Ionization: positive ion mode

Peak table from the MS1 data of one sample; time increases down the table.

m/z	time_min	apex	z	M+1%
555.545	17.07	3.1e1	-	-
693.699	17.07	2.7e1	-	-
455.368	17.07	1.7e1	-	-
588.537	17.08	6.7e1	-	-
628.567	17.08	5.9e1	-	-
637.628	17.08	5.6e1	-	-
565.543	17.08	5.4e1	-	-
551.527	17.08	5.2e1	-	-
566.885	17.08	4.4e1	-	-
573.508	17.08	4.1e1	-	-
393.292	17.08	3.9e1	-	-
411.337	17.08	3.8e1	-	-
701.652	17.08	3.4e1	-	-
341.261	17.08	2.5e1	-	-
937.477	17.08	1.6e1	-	-
901.715	17.09	5.1e1	-	-
665.650	17.09	4.1e1	-	-
542.546	17.09	4.0e1	-	-
103.955	17.09	2.9e1	-	-
838.829	17.09	2.8e1	-	-
513.520	17.09	2.6e1	-	-
827.391	17.09	2.3e1	-	-
560.507	17.10	6.0e1	-	-
702.683	17.10	4.6e1	-	-
675.643	17.10	4.5e1	-	-
469.921	17.10	3.0e1	-	-
545.477	17.10	2.1e1	-	-
690.676	17.11	6.0e1	-	-
645.588	17.11	4.1e1	-	-
535.495	17.11	4.1e1	-	-
556.563	17.11	3.9e1	-	-
714.685	17.11	3.4e1	-	-
521.470	17.11	2.8e1	-	-
507.449	17.11	2.7e1	-	-
478.423	17.11	2.4e1	-	-
673.886	17.11	2.1e1	-	-
887.452	17.11	1.8e1	-	-
522.496	17.12	6.4e1	-	-
572.498	17.12	4.6e1	-	-
601.524	17.12	4.0e1	-	-
531.372	17.12	3.8e1	-	-
706.703	17.12	3.8e1	-	-
677.650	17.12	3.2e1	-	-
718.706	17.12	2.8e1	-	-
741.859	17.12	2.6e1	-	-
143.063	17.12	1.8e1	-	-
870.772	17.12	1.8e1	-	-
565.535	17.12	5.4e1	-	-
692.681	17.12	4.8e1	-	-
561.510	17.12	4.6e1	-	-
611.616	17.12	3.9e1	-	-
523.493	17.12	3.6e1	-	-
698.647	17.12	3.4e1	-	-
643.588	17.12	3.3e1	-	-
129.985	17.12	2.8e1	-	-
498.895	17.13	5.0e1	-	-
631.575	17.13	4.9e1	-	-
146.980	17.13	4.5e1	-	-
679.687	17.13	3.0e1	-	-
759.742	17.13	1.2e1	-	-
635.627	17.14	5.3e1	-	-
584.591	17.14	4.2e1	-	-
625.638	17.14	4.0e1	-	-
597.595	17.14	3.6e1	-	-
639.644	17.14	3.0e1	-	-
685.639	17.14	2.2e1	-	-
468.448	17.14	2.0e1	-	-
452.397	17.14	1.7e1	-	-
945.844	17.14	1.2e1	-	-
676.653	17.15	6.8e1	-	-
548.507	17.15	6.8e1	-	-
581.571	17.15	6.0e1	-	-
688.655	17.15	5.6e1	-	-
482.461	17.15	4.9e1	-	-
691.667	17.15	3.2e1	-	-
243.941	17.15	2.0e1	-	-
105.953	17.15	1.8e1	-	-
107.961	17.15	1.4e1	-	-
505.434	17.15	1.3e1	-	-
510.488	17.16	6.1e1	-	-
591.552	17.16	5.4e1	-	-
539.519	17.16	5.2e1	-	-
637.639	17.16	5.1e1	-	-
902.730	17.16	4.1e1	-	-
838.812	17.16	3.2e1	-	-
521.481	17.16	3.0e1	-	-
717.697	17.16	2.6e1	-	-
490.421	17.16	2.5e1	-	-
621.458	17.16	1.6e1	-	-
265.957	17.17	7.1e1	-	-
633.598	17.17	5.5e1	-	-
498.886	17.17	5.4e1	-	-
659.612	17.17	4.6e1	-	-
684.630	17.17	4.1e1	-	-
587.514	17.17	3.2e1	-	-
671.604	17.17	2.8e1	-	-
732.716	17.17	2.2e1	-	-
595.590	17.17	6.9e1	-	-
583.585	17.17	5.0e1	-	-
589.540	17.17	4.9e1	-	-
520.473	17.17	4.6e1	-	-
704.674	17.17	3.6e1	-	-
480.449	17.17	3.4e1	-	-
542.550	17.17	3.2e1	-	-
708.724	17.17	2.2e1	-	-
546.486	17.18	5.7e1	-	-
678.682	17.18	5.5e1	-	-
561.502	17.18	4.6e1	-	-
496.472	17.18	4.3e1	-	-
157.081	17.18	4.1e1	-	-
559.482	17.18	3.9e1	-	-
575.415	17.18	3.7e1	-	-
619.445	17.18	3.4e1	-	-
906.815	17.18	3.2e1	-	-
666.810	17.18	2.5e1	-	-
530.829	17.18	1.9e1	-	-
680.546	17.18	1.9e1	-	-
703.510	17.18	1.7e1	-	-
652.653	17.19	6.4e1	-	-
690.669	17.19	5.2e1	-	-
702.862	17.19	3.6e1	-	-
518.453	17.19	3.5e1	-	-
527.537	17.19	2.7e1	-	-
585.506	17.19	2.7e1	-	-
673.875	17.19	2.6e1	-	-
513.526	17.19	2.3e1	-	-
619.581	17.20	5.5e1	-	-
700.665	17.20	4.3e1	-	-
605.884	17.20	3.0e1	-	-
492.447	17.20	2.4e1	-	-
742.703	17.20	2.2e1	-	-
945.824	17.20	1.5e1	-	-
609.590	17.21	6.3e1	-	-
600.534	17.21	5.2e1	-	-
560.512	17.21	5.2e1	-	-
647.623	17.21	5.1e1	-	-
441.295	17.21	4.8e1	-	-
519.447	17.21	2.3e1	-	-
468.436	17.21	2.2e1	-	-
1042.775	17.21	1.4e1	-	-
102.124	17.21	1.3e1	-	-
401.297	17.21	1.3e1	-	-
686.651	17.22	4.7e1	-	-
716.686	17.22	3.3e1	-	-
679.676	17.22	2.5e1	-	-
787.823	17.22	1.9e1	-	-
605.567	17.23	6.1e1	-	-
614.543	17.23	5.9e1	-	-
670.621	17.23	4.8e1	-	-
680.685	17.23	4.1e1	-	-
601.537	17.23	3.9e1	-	-
555.560	17.23	3.4e1	-	-
741.856	17.23	2.4e1	-	-
504.443	17.23	2.0e1	-	-
560.502	17.23	6.7e1	-	-
498.892	17.23	6.1e1	-	-
1083.755	17.23	5.2e1	-	-
532.474	17.23	4.9e1	-	-
547.490	17.23	3.7e1	-	-
498.490	17.23	3.6e1	-	-
934.509	17.23	2.8e1	-	-
567.554	17.24	5.6e1	-	-
537.507	17.24	4.8e1	-	-
146.978	17.24	4.1e1	-	-
575.404	17.24	3.7e1	-	-
535.485	17.24	3.6e1	-	-
603.546	17.25	5.0e1	-	-
617.567	17.25	4.4e1	-	-
748.522	17.25	3.7e1	-	-
521.477	17.25	3.1e1	-	-
722.514	17.25	3.1e1	-	-
974.808	17.25	2.9e1	-	-
657.604	17.25	2.6e1	-	-
447.900	17.25	1.9e1	-	-
690.683	17.26	6.2e1	-	-
753.412	17.26	5.9e1	-	-
525.509	17.26	3.9e1	-	-
542.540	17.26	3.6e1	-	-
573.500	17.26	3.2e1	-	-
726.677	17.26	2.7e1	-	-
533.463	17.26	2.6e1	-	-
1028.535	17.26	1.7e1	-	-
1347.857	17.27	6.8e1	-	-
338.336	17.27	5.0e1	-	-
802.773	17.27	4.1e1	-	-
597.616	17.27	3.7e1	-	-
530.452	17.27	3.0e1	-	-
673.869	17.27	2.1e1	-	-
696.508	17.28	5.2e1	-	-
649.629	17.28	4.8e1	-	-
1084.755	17.28	4.3e1	-	-
712.659	17.28	3.0e1	-	-
509.468	17.28	2.8e1	-	-
616.565	17.28	6.5e1	-	-
531.378	17.28	5.4e1	-	-
555.565	17.28	4.1e1	-	-
681.463	17.28	4.1e1	-	-
665.663	17.28	3.9e1	-	-
689.670	17.28	3.8e1	-	-
760.755	17.28	1.8e1	-	-
